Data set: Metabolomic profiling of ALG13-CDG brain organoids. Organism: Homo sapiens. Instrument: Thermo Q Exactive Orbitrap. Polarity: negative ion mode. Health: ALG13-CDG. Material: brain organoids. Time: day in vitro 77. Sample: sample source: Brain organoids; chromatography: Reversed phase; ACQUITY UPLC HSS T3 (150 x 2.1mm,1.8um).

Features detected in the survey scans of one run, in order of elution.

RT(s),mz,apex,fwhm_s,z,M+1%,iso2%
545,303.936,7.2e5,10,-,-,-
545,304.934,6.8e5,12,-,-,-
546,187.001,6.7e6,2,-,-,-
546,122.025,3.0e6,5,-,-,-
546,243.968,2.2e6,13,1,8,-
546,89.017,1.2e6,3,-,-,-
546,221.012,1.0e6,9,-,-,-
546,89.002,7.9e5,2,-,-,-
546,326.988,7.0e5,10,-,-,-
546,231.967,5.3e5,15,-,-,-
546,91.029,7.8e6,6,1,5,-
546,119.035,7.1e6,56,-,-,-
546,229.012,2.8e6,22,1,7,-
546,306.935,9.8e5,10,-,-,-
546,188.950,7.8e5,11,-,-,-
547,128.035,1.6e7,2,-,-,-
547,87.009,3.5e6,7,-,-,-
547,328.936,5.2e5,11,-,-,-
548,203.083,3.2e6,18,-,-,-
548,71.014,1.0e6,15,-,-,-
548,144.046,6.4e5,24,-,-,-
548,158.061,6.3e5,14,-,-,-
549,187.001,6.7e6,4,-,-,-
549,181.060,6.3e5,14,-,-,-
550,352.197,8.7e5,22,1,18,-
550,358.947,7.3e5,14,-,-,-
550,122.025,2.5e6,3,-,-,-
550,103.040,2.3e6,11,-,-,-
551,78.959,2.4e6,2,-,-,-
552,227.961,4.9e6,3,-,-,-
553,228.961,5.8e5,9,-,-,-
554,171.028,6.7e6,14,-,-,-
554,227.961,5.3e6,6,-,-,-
554,78.959,4.1e6,3,-,-,-
554,139.081,3.0e6,12,-,-,-
554,217.012,8.8e5,14,-,-,-
554,144.030,7.5e5,15,-,-,-
555,218.067,3.3e6,9,1,9,-
555,325.007,6.6e5,11,-,-,-
556,116.929,1.4e7,6,-,-,-
556,287.052,1.2e6,12,-,-,-
556,129.033,6.2e5,9,-,-,-
556,326.005,6.2e5,17,-,-,-
556,313.051,7.4e5,9,-,-,-
557,125.001,3.6e6,10,-,-,-
557,289.033,1.5e6,17,1,10,-
557,274.924,5.7e5,18,-,-,-
557,187.001,1.5e7,15,1,3,2
557,240.049,5.0e6,8,1,7,-
557,164.012,1.8e6,12,-,-,-
557,257.078,9.2e5,10,-,-,-
557,276.925,8.2e5,18,-,-,-
557,166.009,5.5e5,13,-,-,-
558,226.012,4.2e6,9,1,6,-
558,349.053,9.6e5,13,1,13,-
558,283.041,5.0e5,11,-,-,-
559,78.959,7.8e6,5,-,-,-
559,247.994,1.1e6,7,-,-,-
559,148.980,8.0e5,23,-,-,-
559,273.925,6.0e5,14,-,-,-
559,185.012,2.6e6,21,-,-,-
559,232.914,1.5e6,16,-,-,-
560,141.017,1.3e7,6,-,-,-
560,171.028,1.1e7,7,1,6,1
560,208.983,5.3e6,6,1,4,-
560,234.915,2.4e6,16,-,-,-
560,89.026,2.3e6,7,-,-,-
560,160.062,1.4e6,10,-,-,-
560,228.916,1.3e6,17,-,-,-
560,210.038,1.3e6,7,-,-,-
560,205.963,1.1e6,20,-,-,-
560,236.917,9.1e5,13,-,-,-
560,230.914,8.1e5,16,-,-,-
560,185.994,5.6e5,7,-,-,-
560,130.051,2.7e6,11,1,6,-
560,146.983,2.7e6,20,-,-,-
560,231.915,1.3e6,20,-,-,-
560,233.915,8.5e5,16,-,-,-
560,231.027,6.7e5,13,-,-,-
560,270.926,5.1e5,11,-,-,-
561,115.921,1.5e7,2,-,-,-
561,206.961,5.7e5,22,-,-,-
561,431.036,8.5e5,11,-,-,-
562,141.017,1.6e7,2,-,-,-
562,78.959,9.0e6,3,-,-,-
562,133.051,1.1e6,11,-,-,-
563,208.983,5.0e6,17,-,-,-
563,261.038,2.7e6,10,1,8,-
563,204.965,1.3e6,23,-,-,-
563,134.944,6.2e5,24,-,-,-
563,283.020,4.3e6,13,-,-,-
564,132.946,2.1e6,24,-,-,-
564,215.054,9.6e5,25,-,-,-
564,115.921,1.7e7,5,-,-,-
564,172.010,7.9e6,14,-,-,-
564,201.017,1.7e6,17,-,-,-
565,270.931,3.5e6,14,1,12,-
565,103.040,1.3e7,9,-,-,-
565,343.019,7.0e6,10,1,7,3
565,228.965,1.9e6,16,-,-,-
565,230.962,6.7e5,14,-,-,-
565,253.030,6.0e5,23,-,-,-
566,99.009,9.8e5,28,-,-,-
567,171.003,1.6e6,7,-,-,-
567,268.983,5.1e6,14,-,-,-
567,300.049,3.0e6,19,1,11,-
568,290.965,2.3e6,14,-,-,-
568,273.038,1.2e6,13,-,-,-
568,365.002,8.4e5,11,-,-,-
569,253.009,5.7e6,15,-,-,-
571,313.044,1.6e6,12,1,12,-
571,281.004,6.8e5,17,-,-,-
571,156.925,5.8e5,20,-,-,-
572,78.959,9.3e6,11,-,-,-
572,122.025,4.6e6,210,1,7,-
572,130.957,8.7e5,21,-,-,-
572,162.020,7.7e5,178,-,-,-
572,87.009,1.4e7,2,-,-,-
572,298.142,7.8e5,33,-,-,-
572,98.974,6.0e5,49,-,-,-
572,158.939,5.9e5,103,-,-,-
573,235.974,3.8e6,52,1,7,-
573,140.012,2.2e6,26,-,-,-
573,317.976,6.8e5,18,-,-,-
573,234.976,6.9e6,50,-,-,-
573,117.929,4.8e6,18,-,-,-
573,236.971,2.6e6,49,-,-,-
573,199.023,2.1e6,26,-,-,-
573,154.928,1.7e6,21,-,-,-
573,216.928,1.5e6,20,-,-,-
573,156.991,9.3e5,113,-,-,-
573,213.908,7.4e5,21,-,-,-
573,157.012,5.6e5,30,-,-,-
573,208.950,5.0e5,45,-,-,-
574,103.040,1.4e7,7,-,-,-
574,171.004,6.9e5,5,-,-,-
575,194.095,1.9e6,44,-,-,-
575,252.060,5.9e5,9,-,-,-
575,78.959,8.7e6,16,-,-,-
575,217.003,1.7e6,69,-,-,-
575,280.168,7.5e5,16,-,-,-
575,260.976,5.3e5,12,-,-,-
576,130.944,9.3e6,23,-,-,-
576,176.057,2.5e6,9,1,6,-
576,80.917,2.1e6,10,-,-,-
576,168.991,1.9e6,26,-,-,-
576,78.919,1.8e6,9,-,-,-
576,103.040,1.5e7,3,-,-,-
576,196.092,6.3e5,44,-,-,-
577,99.009,8.9e5,5,-,-,-
578,119.035,7.7e6,74,-,-,-
579,103.040,1.7e7,5,-,-,-
579,306.065,1.3e6,9,-,-,-
580,217.083,1.2e7,4,1,9,-
581,478.091,3.1e6,11,1,15,-
582,426.035,2.0e6,15,1,12,-
582,309.075,1.5e6,12,1,15,-
582,404.053,1.0e7,13,-,-,-
582,329.061,2.0e6,13,-,-,-
582,733.119,7.7e5,11,1,27,-
582,288.066,6.2e5,11,-,-,-
583,635.143,3.0e6,10,1,23,-
583,308.080,2.9e6,13,1,13,8
583,307.074,1.9e6,12,-,-,-
583,95.952,1.1e6,16,-,-,-
583,362.993,8.7e5,13,-,-,-
583,306.088,7.9e5,12,-,-,-
583,711.137,1.4e6,9,1,26,-
583,336.087,5.2e5,12,-,-,-
584,613.161,1.3e7,9,1,21,8
584,322.071,3.0e6,12,-,-,-
584,272.089,3.0e6,11,1,11,-
584,360.123,1.7e6,14,-,-,-
584,476.075,8.8e5,10,-,-,-
584,305.045,6.5e5,11,1,25,-
584,536.096,1.5e6,11,-,-,-
584,920.240,9.1e5,8,1,38,-
584,508.102,8.4e5,11,-,-,-
584,288.084,6.1e5,14,-,-,-
584,942.221,5.2e5,9,-,-,-
585,304.061,5.4e6,13,1,11,6
585,338.066,3.9e6,15,-,-,-
585,406.002,1.5e6,11,-,-,-
585,405.057,1.2e6,13,-,-,-
585,330.054,7.9e5,14,-,-,-
585,112.955,6.5e5,14,-,-,-
586,354.060,3.4e6,18,-,-,-
586,99.009,9.1e5,9,-,-,-
586,370.056,7.9e5,13,-,-,-
586,361.995,7.5e5,12,-,-,-
586,410.061,5.0e5,16,-,-,-
586,130.944,9.0e6,9,-,-,-
586,306.083,1.2e6,11,-,-,-
587,229.012,1.7e7,13,1,6,-
588,110.985,3.2e6,18,-,-,-
588,147.049,1.3e6,11,1,17,-
588,228.049,6.5e5,12,-,-,-
588,88.988,5.7e5,228,-,-,-
589,102.056,7.3e5,16,-,-,-
590,311.014,5.5e5,26,-,-,-
